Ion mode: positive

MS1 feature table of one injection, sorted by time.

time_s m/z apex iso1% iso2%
907 520.490 3.0e1 - -
907 596.607 2.7e1 - -
907 145.959 4.5e1 - -
907 578.559 3.5e1 - -
907 574.522 3.3e1 - -
907 593.582 2.8e1 - -
907 662.645 2.7e1 - -
907 989.525 2.3e1 - -
908 611.463 3.1e1 - -
908 559.377 3.0e1 - -
908 544.198 2.8e1 - -
908 709.112 2.4e1 - -
908 115.966 5.8e1 - -
908 539.197 5.3e1 - -
908 508.479 4.7e1 - -
908 606.596 4.5e1 - -
908 245.880 4.2e1 - -
908 592.573 3.6e1 - -
908 114.015 2.7e1 - -
908 602.565 2.6e1 - -
909 223.989 4.4e1 - -
909 101.009 3.7e1 - -
909 618.591 3.5e1 49 -
909 540.557 2.6e1 - -
909 542.208 5.3e1 - -
909 580.585 3.8e1 49 -
909 560.521 3.3e1 - -
909 674.645 3.3e1 - -
909 534.493 3.1e1 - -
909 498.506 2.8e1 - -
909 468.269 2.7e1 - -
909 239.240 2.3e1 - -
909 506.466 2.2e1 - -
910 243.887 7.5e1 - -
910 678.472 3.2e1 - -
910 545.203 2.7e1 - -
910 572.520 2.6e1 - -
910 565.546 2.6e1 - -
910 117.964 2.5e1 - -
910 509.484 2.4e1 - -
910 799.532 2.3e1 - -
910 256.914 2.2e1 - -
910 617.416 6.8e1 - -
910 186.984 6.1e1 - -
910 616.419 2.8e1 - -
911 144.985 5.6e1 - -
911 562.528 3.9e1 - -
911 633.412 3.6e1 - -
911 101.507 3.5e1 - -
911 624.635 2.6e1 - -
911 117.959 2.5e1 - -
911 516.350 2.4e1 - -
911 110.018 2.2e1 - -
911 112.516 9.1e1 - -
911 871.497 5.9e1 - -
911 600.421 5.8e1 58 -
911 596.595 3.9e1 - -
911 538.536 3.5e1 - -
911 616.579 3.0e1 - -
911 646.612 2.9e1 - -
911 510.400 2.9e1 - -
911 644.601 2.4e1 - -
912 140.995 9.2e1 - -
912 568.577 3.9e1 - -
912 641.137 3.4e1 - -
912 662.655 3.1e1 - -
912 579.567 2.4e1 - -
912 607.593 2.3e1 - -
912 515.357 5.2e1 - -
912 588.545 3.6e1 - -
912 648.643 3.4e1 - -
912 100.959 3.1e1 - -
912 609.192 3.1e1 - -
913 273.127 7.3e1 35 -
913 628.571 2.4e1 - -
913 537.524 2.3e1 - -
913 296.128 3.1e1 35 -
913 512.513 2.9e1 - -
913 563.539 2.7e1 - -
913 676.670 2.3e1 - -
913 697.146 2.2e1 - -
914 314.276 8.5e1 - -
914 543.205 7.0e1 - -
914 505.250 6.9e1 - -
914 550.533 4.5e1 - -
914 142.991 4.2e1 - -
914 245.882 4.1e1 - -
914 613.246 2.7e1 - -
914 676.653 2.6e1 - -
914 475.240 2.3e1 - -
914 266.119 4.2e1 - -
914 595.600 3.0e1 - -
914 968.580 2.2e1 - -
914 672.637 2.2e1 68 -
915 243.884 6.9e1 - -
915 596.606 4.3e1 - -
915 548.522 4.1e1 - -
915 223.990 3.8e1 - -
915 265.111 2.5e1 - -
915 674.661 2.3e1 - -
915 523.235 2.2e1 - -
915 622.624 3.5e1 - -
915 466.376 3.4e1 - -
915 138.983 3.4e1 - -
915 632.613 2.9e1 - -
915 544.203 2.5e1 - -
915 530.256 2.3e1 - -
916 608.607 5.4e1 38 -
916 182.965 5.4e1 - -
916 272.117 2.5e1 - -
916 494.476 2.2e1 - -
916 629.164 2.2e1 - -
916 579.573 2.2e1 - -
916 577.541 2.2e1 - -
916 140.994 7.8e1 - -
916 471.324 5.8e1 - -
916 585.370 5.3e1 - -
916 538.531 4.8e1 - -
916 650.661 3.8e1 - -
916 973.562 3.8e1 71 -
917 529.251 9.2e1 - -
917 393.204 8.1e1 - -
917 449.266 4.8e1 - -
917 590.565 4.6e1 - -
917 508.486 4.1e1 - -
917 509.269 4.0e1 40 -
917 967.545 3.3e1 - -
917 800.532 3.2e1 - -
917 394.202 2.5e1 - -
917 395.199 3.7e1 - -
917 630.594 3.0e1 - -
917 577.558 2.6e1 - -
917 553.553 2.4e1 - -
917 678.685 2.3e1 - -
918 578.562 5.8e1 - -
918 165.992 5.3e1 - -
918 559.133 4.2e1 - -
918 610.613 3.7e1 - -
918 650.192 3.7e1 - -
918 616.577 3.3e1 - -
918 659.273 3.3e1 - -
918 582.221 3.1e1 - -
918 1013.515 3.0e1 - -
918 584.217 2.6e1 - -
918 641.255 6.2e1 - -
918 540.542 5.0e1 - -
918 424.320 4.9e1 - -
918 479.291 3.8e1 - -
918 265.250 3.2e1 - -
918 651.180 3.1e1 - -
918 765.463 3.1e1 - -
918 465.267 3.1e1 - -
918 638.653 3.1e1 - -
919 829.514 9.0e1 - -
919 625.266 5.5e1 - -
919 186.980 5.1e1 - -
919 657.251 4.6e1 - -
919 634.628 4.2e1 - -
919 510.499 4.1e1 - -
919 624.623 3.4e1 - -
919 715.194 2.9e1 - -
919 563.528 2.8e1 - -
919 114.014 2.7e1 - -
919 270.278 2.6e1 - -
919 671.190 2.4e1 - -
919 554.433 2.2e1 - -
919 113.015 9.3e1 - -
919 100.011 6.2e1 - -
919 580.578 4.5e1 59 -
919 649.187 4.3e1 - -
919 624.642 3.2e1 - -
919 117.961 3.1e1 - -
919 546.505 2.8e1 - -
919 649.634 2.3e1 - -
919 640.598 2.2e1 - -
919 600.556 2.2e1 - -
919 661.646 2.1e1 - -
920 600.419 7.6e1 - -
920 828.528 6.0e1 - -
920 617.415 5.7e1 48 -
920 967.565 3.9e1 - -
920 520.483 3.6e1 - -
920 542.209 3.5e1 - -
920 656.609 3.1e1 - -
920 560.520 3.1e1 - -
920 450.385 2.9e1 - -
920 539.211 2.8e1 - -
920 549.523 2.5e1 - -
920 484.487 2.2e1 - -
920 599.410 7.4e1 - -
920 601.414 4.7e1 - -
920 182.963 4.7e1 - -
920 496.482 3.8e1 - -
920 506.478 3.1e1 - -
920 591.571 2.5e1 - -
920 498.502 2.3e1 - -
921 633.418 4.7e1 - -
921 799.518 4.4e1 - -
921 608.615 4.0e1 - -
921 427.300 5.6e1 32 -
921 567.562 2.9e1 - -
921 609.606 2.3e1 - -
921 659.629 2.1e1 - -
922 508.478 3.7e1 - -
922 138.980 2.5e1 - -
922 338.339 2.3e1 - -
922 141.984 9.7e1 - -
922 526.535 3.8e1 - -
922 593.568 2.9e1 - -
922 337.272 2.3e1 - -
923 588.543 4.1e1 - -
923 638.654 3.6e1 - -
923 658.618 3.3e1 - -
923 302.980 2.8e1 - -
923 586.521 2.7e1 - -
923 674.646 2.6e1 - -
923 686.650 2.4e1 - -
923 482.467 2.3e1 - -
924 574.538 4.5e1 - -
924 508.486 4.2e1 44 -
924 580.576 5.5e1 - -
924 560.531 3.0e1 - -
924 537.516 2.7e1 - -
925 510.508 4.8e1 - -
925 599.407 3.1e1 - -
925 644.606 3.0e1 - -
925 733.449 8.8e1 - -
925 383.277 6.4e1 - -
925 606.593 5.0e1 - -
925 531.276 3.4e1 - -
925 101.507 3.4e1 - -
925 335.313 3.0e1 - -
925 532.488 2.8e1 - -
925 619.608 2.6e1 - -
925 492.453 2.2e1 - -
926 646.624 4.2e1 - -
926 607.607 3.6e1 - -
926 512.517 3.6e1 - -
926 827.485 2.7e1 - -
926 595.587 2.3e1 - -
926 524.518 5.9e1 38 -
926 186.983 4.9e1 - -
926 776.463 3.3e1 - -
926 535.507 2.8e1 - -
926 651.657 2.1e1 - -
927 590.560 5.5e1 - -
927 554.562 4.6e1 - -
927 534.508 4.4e1 - -
927 610.611 3.8e1 - -
927 223.988 3.7e1 - -
927 548.518 5.9e1 - -
927 578.572 5.8e1 - -
927 536.516 5.6e1 - -
927 581.577 3.1e1 - -
927 678.691 3.1e1 - -
927 619.597 3.1e1 - -
927 567.560 3.0e1 - -
927 638.663 3.0e1 - -
927 600.543 3.0e1 - -
928 580.584 5.4e1 - -
928 522.501 4.6e1 - -
928 642.596 3.2e1 - -
928 606.602 5.4e1 - -
928 145.954 3.6e1 - -
928 485.292 3.2e1 - -
928 577.555 2.6e1 - -
929 140.997 8.0e1 - -
929 524.509 4.5e1 - -
929 630.587 3.8e1 - -
929 591.564 2.9e1 - -
929 575.534 2.7e1 - -
929 449.266 2.5e1 - -
929 541.548 2.4e1 - -
929 413.276 2.1e1 - -
930 632.613 5.1e1 - -
930 618.602 4.2e1 - -
930 662.664 3.1e1 - -
930 647.607 3.0e1 - -
930 644.615 3.0e1 - -
930 549.515 2.7e1 - -
930 525.529 2.2e1 - -
930 484.483 2.2e1 - -
930 334.311 7.0e1 - -
930 463.307 6.5e1 - -
930 442.327 5.4e1 - -
930 536.522 5.1e1 - -
930 650.652 4.0e1 - -
930 427.297 3.5e1 - -
930 534.501 3.5e1 - -
930 593.589 3.1e1 - -
930 607.593 3.1e1 - -
930 649.647 2.8e1 - -
930 532.477 2.6e1 - -
930 556.589 2.6e1 - -
930 498.502 2.5e1 - -
931 423.311 9.9e1 32 -
931 463.299 7.3e1 - -
931 182.962 5.2e1 - -
931 624.642 4.7e1 - -
931 479.301 3.7e1 - -
931 520.482 3.3e1 - -
931 572.521 3.0e1 - -
931 337.274 3.0e1 - -
931 688.686 2.5e1 - -
931 482.463 2.3e1 - -
931 484.483 2.2e1 - -
931 646.626 3.8e1 - -
931 637.645 3.0e1 - -
931 142.993 2.8e1 - -
931 675.649 2.6e1 - -
931 715.201 2.4e1 - -
931 704.686 2.3e1 - -
932 604.578 5.6e1 - -
932 610.628 4.0e1 - -
932 494.476 3.2e1 - -
932 562.530 4.8e1 - -
932 581.581 3.9e1 - -
932 284.914 2.8e1 - -
932 556.568 2.8e1 - -
932 927.248 2.4e1 - -
932 684.632 2.4e1 - -
932 670.635 2.2e1 - -
933 165.991 2.9e1 - -
933 600.547 2.8e1 - -
933 570.593 2.2e1 - -
933 608.610 6.3e1 - -
933 634.628 4.8e1 - -
933 638.644 3.8e1 51 -
933 508.493 3.7e1 - -
933 658.619 3.3e1 - -
933 672.643 3.1e1 55 -
933 471.330 2.6e1 - -
933 603.573 2.2e1 - -
934 508.277 7.6e1 - -
934 648.641 5.0e1 - -
934 636.639 4.7e1 - -
934 646.618 3.7e1 - -
934 565.549 3.6e1 - -
934 704.706 2.9e1 - -
934 496.488 2.8e1 - -
934 631.602 2.4e1 - -
934 616.576 4.2e1 - -
934 676.672 3.6e1 - -
934 614.563 3.2e1 - -
935 540.545 5.5e1 - -
935 638.655 4.7e1 - -
935 616.583 4.5e1 - -
935 605.581 3.1e1 - -
935 649.630 3.0e1 - -
935 706.707 2.3e1 - -
935 451.289 2.2e1 - -
935 552.548 6.7e1 - -
935 508.269 5.7e1 - -
935 563.526 3.6e1 - -
936 550.530 6.7e1 - -
936 702.677 2.5e1 - -
936 633.418 6.3e1 - -
936 140.995 6.2e1 - -
936 383.260 5.1e1 - -
936 616.406 5.0e1 - -
936 644.605 4.7e1 - -
936 406.331 4.3e1 - -
936 579.569 3.9e1 - -
936 182.966 3.5e1 - -
936 647.621 3.4e1 - -
936 435.285 3.2e1 - -
936 572.509 2.8e1 - -
936 181.125 2.6e1 - -
936 601.553 2.3e1 - -
937 615.398 6.0e1 - -
937 567.575 4.1e1 - -
937 512.521 3.1e1 - -
937 611.641 2.8e1 - -
937 661.432 2.7e1 - -
937 575.527 2.6e1 - -
937 626.652 2.2e1 - -
937 635.630 3.8e1 - -
937 674.652 3.4e1 - -
937 656.605 2.5e1 - -
937 661.450 2.2e1 - -
938 580.582 7.2e1 - -
938 596.612 5.3e1 - -
938 577.548 3.4e1 - -
938 531.268 3.3e1 - -
938 537.510 3.2e1 - -
938 165.990 2.9e1 - -
938 467.279 2.8e1 - -
938 245.883 2.6e1 - -
938 624.628 5.3e1 - -
938 660.642 4.3e1 - -
938 534.499 3.7e1 - -
938 567.562 3.5e1 - -
938 587.533 2.2e1 - -
939 184.986 7.9e1 - -
939 550.538 6.4e1 - -
939 646.626 5.3e1 - -
939 932.627 4.7e1 - -
939 686.659 3.4e1 - -
939 688.673 3.2e1 - -
939 525.515 2.3e1 - -
